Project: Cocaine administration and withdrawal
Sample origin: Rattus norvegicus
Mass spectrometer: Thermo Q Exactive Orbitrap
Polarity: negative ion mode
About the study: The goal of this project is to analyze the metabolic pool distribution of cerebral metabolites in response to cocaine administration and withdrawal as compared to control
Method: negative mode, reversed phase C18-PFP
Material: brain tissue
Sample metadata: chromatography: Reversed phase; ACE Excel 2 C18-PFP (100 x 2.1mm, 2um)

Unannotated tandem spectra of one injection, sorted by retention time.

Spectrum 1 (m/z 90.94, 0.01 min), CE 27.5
m/z (Th)	I
59.05	4
70.96	9
88.92	4
91.00	100

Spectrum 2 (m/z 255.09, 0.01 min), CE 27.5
m/z (Th)	I
210.78	5
231.89	6
236.77	100
237.77	17
246.15	11
255.24	34

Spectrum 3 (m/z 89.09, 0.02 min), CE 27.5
m/z (Th)	I
87.92	10
88.92	100

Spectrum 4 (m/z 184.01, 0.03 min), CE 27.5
m/z (Th)	I
68.94	4
89.08	30
92.83	14
100.97	4
110.96	8
112.91	6
120.84	4
123.60	4
124.82	11
139.05	100
139.97	15
141.26	8
151.28	7
153.92	5
155.15	5
162.99	5
165.02	41
166.06	19
169.12	7
183.90	3

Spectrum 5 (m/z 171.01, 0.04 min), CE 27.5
m/z (Th)	I
71.02	1
75.01	1
79.02	1
100.99	2
109.20	6
111.14	2
115.18	1
124.00	3
125.03	15
126.09	3
127.05	35
128.23	2
138.08	1
141.23	3
143.33	2
152.09	4
153.05	25
171.01	100

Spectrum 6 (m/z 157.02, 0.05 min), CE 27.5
m/z (Th)	I
71.12	1
83.08	1
95.08	1
110.98	3
112.97	13
114.06	1
127.03	1
127.94	1
139.03	9
139.93	1
141.87	1
157.00	100

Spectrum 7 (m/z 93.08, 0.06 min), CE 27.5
m/z (Th)	I
92.02	4
92.88	100

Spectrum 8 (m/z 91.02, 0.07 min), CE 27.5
m/z (Th)	I
59.03	5
71.05	6
88.92	4
90.89	100

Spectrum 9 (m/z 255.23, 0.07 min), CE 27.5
m/z (Th)	I
163.10	3
182.95	3
192.21	6
210.55	4
226.18	4
236.00	7
236.97	100
237.90	8
245.94	7
246.66	4
255.07	53

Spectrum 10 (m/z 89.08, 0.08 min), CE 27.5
m/z (Th)	I
88.02	10
88.98	100

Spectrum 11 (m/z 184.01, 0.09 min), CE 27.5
m/z (Th)	I
57.00	4
88.87	23
92.30	5
93.06	11
96.14	6
97.24	6
99.02	8
101.07	6
109.05	15
120.81	5
127.05	5
133.16	3
136.98	4
139.12	100
140.08	11
141.00	12
146.88	4
152.89	8
154.01	5
155.07	12
157.08	5
165.09	48
166.05	8
167.16	4
174.57	6
183.85	12

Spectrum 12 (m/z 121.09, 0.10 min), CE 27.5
m/z (Th)	I
76.99	3
120.91	100

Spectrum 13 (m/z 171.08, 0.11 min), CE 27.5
m/z (Th)	I
71.05	1
83.11	1
84.91	1
98.24	5
108.95	2
110.88	1
125.07	5
126.07	7
126.99	22
128.09	5
128.86	4
140.62	2
151.07	1
153.10	16
154.11	2
171.09	100

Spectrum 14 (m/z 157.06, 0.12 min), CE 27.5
m/z (Th)	I
58.97	1
110.81	1
112.97	11
113.92	1
128.86	1
138.24	1
138.93	4
141.90	1
155.16	1
157.06	100

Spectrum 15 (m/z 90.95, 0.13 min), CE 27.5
m/z (Th)	I
59.02	5
70.97	6
88.90	5
90.94	100

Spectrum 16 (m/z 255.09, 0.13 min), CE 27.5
m/z (Th)	I
210.23	5
211.17	10
236.92	100
238.07	4
246.39	3
255.22	23

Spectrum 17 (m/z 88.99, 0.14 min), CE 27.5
m/z (Th)	I
88.22	6
89.04	100

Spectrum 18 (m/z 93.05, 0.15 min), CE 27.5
m/z (Th)	I
92.92	100

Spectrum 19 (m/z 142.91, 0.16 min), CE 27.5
m/z (Th)	I
87.11	1
99.00	14
100.01	1
101.91	1
104.96	1
113.05	1
114.08	2
114.85	2
125.07	6
140.12	1
143.01	100

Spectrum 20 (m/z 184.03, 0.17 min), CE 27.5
m/z (Th)	I
57.01	8
68.88	3
88.88	23
92.05	3
93.14	8
101.19	9
108.90	5
111.01	4
113.08	16
122.11	6
123.10	4
125.07	15
126.01	4
134.95	4
137.19	4
138.95	100
139.94	7
141.12	17
164.97	27
166.31	8
166.95	9

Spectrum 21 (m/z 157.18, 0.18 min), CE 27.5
m/z (Th)	I
75.91	1
111.10	3
112.96	9
114.10	3
121.04	1
126.99	1
129.21	1
130.06	1
138.95	11
157.09	100

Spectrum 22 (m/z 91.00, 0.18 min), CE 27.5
m/z (Th)	I
58.98	5
70.94	6
88.92	5
90.91	100

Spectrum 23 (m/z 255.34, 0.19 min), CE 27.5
m/z (Th)	I
193.01	4
211.07	13
236.88	100
237.82	24
246.47	23
255.04	56

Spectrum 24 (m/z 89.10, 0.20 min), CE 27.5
m/z (Th)	I
88.02	13
88.90	100

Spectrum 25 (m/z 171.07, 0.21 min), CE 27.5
m/z (Th)	I
68.99	2
71.16	2
73.10	2
79.00	1
86.92	1
109.03	3
111.29	1
113.11	2
125.06	3
125.99	5
127.06	20
129.04	1
141.01	2
142.13	4
142.88	2
151.96	3
153.10	31
154.07	5
171.18	100

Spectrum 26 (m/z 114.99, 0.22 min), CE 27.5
m/z (Th)	I
70.88	2
87.01	1
96.99	1
115.02	100

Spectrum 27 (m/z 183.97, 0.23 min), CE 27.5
m/z (Th)	I
57.09	5
68.92	8
82.86	4
89.02	48
101.16	5
109.18	7
109.98	5
113.00	7
125.05	8
126.02	4
127.21	7
139.04	100
139.85	23
142.00	4
153.16	4
155.02	16
157.14	7
165.08	83
166.23	3
174.08	7

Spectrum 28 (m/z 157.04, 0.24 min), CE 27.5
m/z (Th)	I
95.07	2
96.92	1
100.93	3
111.20	1
112.98	7
116.97	1
139.05	9
147.90	2
156.97	100

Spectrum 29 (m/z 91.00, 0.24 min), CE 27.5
m/z (Th)	I
58.85	4
70.95	6
88.83	2
90.93	100

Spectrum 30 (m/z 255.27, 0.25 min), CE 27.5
m/z (Th)	I
210.72	8
211.49	4
212.35	8
233.50	5
236.89	100
238.18	11
255.11	31

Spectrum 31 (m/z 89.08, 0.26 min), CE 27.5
m/z (Th)	I
70.78	1
88.96	100

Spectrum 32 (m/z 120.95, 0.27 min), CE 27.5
m/z (Th)	I
76.99	4
92.90	1
120.89	100

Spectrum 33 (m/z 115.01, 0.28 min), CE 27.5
m/z (Th)	I
71.10	1
97.01	1
115.03	100

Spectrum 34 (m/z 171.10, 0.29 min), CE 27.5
m/z (Th)	I
59.11	1
94.99	1
123.04	1
124.99	4
126.12	1
127.03	36
139.72	1
152.45	3
153.07	15
154.19	3
171.04	100

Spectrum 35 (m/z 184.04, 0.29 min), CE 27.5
m/z (Th)	I
56.83	8
58.02	7
69.07	9
81.09	4
88.96	83
93.09	5
97.17	12
100.88	9
101.91	5
108.91	5
110.94	4
112.90	7
121.08	10
123.00	7
126.26	5
133.14	5
139.17	100
139.88	17
141.02	26
153.29	4
154.56	7
157.35	8
164.90	82
166.00	7
167.04	28
168.90	8

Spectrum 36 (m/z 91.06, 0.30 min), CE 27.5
m/z (Th)	I
58.98	6
70.87	6
88.99	3
91.00	100

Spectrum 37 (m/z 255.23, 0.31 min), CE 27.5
m/z (Th)	I
138.84	5
191.90	14
211.07	14
213.10	5
232.78	4
236.20	12
236.89	100
238.02	16
240.21	7
246.28	13
255.23	27

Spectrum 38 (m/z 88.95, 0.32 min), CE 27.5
m/z (Th)	I
70.99	1
89.04	100

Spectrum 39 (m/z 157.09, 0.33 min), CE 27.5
m/z (Th)	I
71.05	1
97.07	1
98.98	1
111.98	1
112.98	7
116.92	1
125.01	1
127.92	1
128.83	1
129.88	1
138.97	6
157.11	100

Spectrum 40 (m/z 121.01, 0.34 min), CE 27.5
m/z (Th)	I
76.91	3
120.93	100
